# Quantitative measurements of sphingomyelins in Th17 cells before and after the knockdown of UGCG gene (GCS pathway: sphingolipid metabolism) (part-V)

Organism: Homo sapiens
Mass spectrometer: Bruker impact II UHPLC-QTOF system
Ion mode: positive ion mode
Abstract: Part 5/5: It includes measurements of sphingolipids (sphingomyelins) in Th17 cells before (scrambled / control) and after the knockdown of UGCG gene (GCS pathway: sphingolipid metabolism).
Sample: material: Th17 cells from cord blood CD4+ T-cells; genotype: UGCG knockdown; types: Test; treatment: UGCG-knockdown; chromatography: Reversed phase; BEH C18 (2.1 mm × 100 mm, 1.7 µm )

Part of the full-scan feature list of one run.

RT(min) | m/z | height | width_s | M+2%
0.05 | 908.366 | 1.4e4 | 3 | -
0.05 | 1132.301 | 1.4e4 | 2 | -
0.05 | 271.185 | 1.2e4 | 5 | -
0.05 | 930.179 | 1.2e4 | 2 | -
0.05 | 656.397 | 1.2e4 | 3 | -
0.05 | 943.832 | 1.2e4 | 2 | -
0.05 | 1106.799 | 1.2e4 | 2 | -
0.05 | 1152.819 | 1.2e4 | 3 | -
0.05 | 1105.313 | 1.2e4 | 2 | -
0.05 | 907.517 | 1.1e4 | 2 | -
0.05 | 875.511 | 1.1e4 | 2 | -
0.05 | 976.352 | 1.1e4 | 3 | -
0.05 | 1050.841 | 1.1e4 | 3 | -
0.05 | 880.183 | 1.1e4 | 2 | -
0.05 | 966.494 | 1.1e4 | 2 | -
0.05 | 329.227 | 1.1e4 | 4 | -
0.05 | 942.359 | 1.1e4 | 3 | -
0.05 | 1179.804 | 1.1e4 | 2 | -
0.05 | 1145.814 | 1.0e4 | 2 | -
0.05 | 1030.859 | 9.9e3 | 3 | -
0.05 | 1048.158 | 9.7e3 | 2 | -
0.05 | 517.367 | 9.7e3 | 3 | -
0.05 | 473.341 | 9.6e3 | 4 | -
0.05 | 957.511 | 9.4e3 | 2 | -
0.05 | 870.839 | 9.2e3 | 2 | -
0.05 | 925.841 | 9.2e3 | 2 | -
0.05 | 1010.345 | 9.2e3 | 3 | -
0.05 | 1025.498 | 9.1e3 | 2 | -
0.05 | 980.174 | 8.6e3 | 2 | -
0.05 | 561.393 | 8.6e3 | 3 | -
0.05 | 998.499 | 8.0e3 | 2 | -
0.05 | 966.827 | 7.9e3 | 2 | -
0.05 | 1078.328 | 7.7e3 | 3 | -
0.05 | 953.175 | 7.7e3 | 2 | -
0.05 | 605.419 | 7.3e3 | 3 | -
0.05 | 875.845 | 7.2e3 | 2 | -
0.05 | 1112.321 | 6.6e3 | 2 | -
0.05 | 857.521 | 6.3e3 | 2 | -
0.05 | 447.341 | 6.2e3 | 6 | -
0.05 | 1025.831 | 5.9e3 | 2 | -
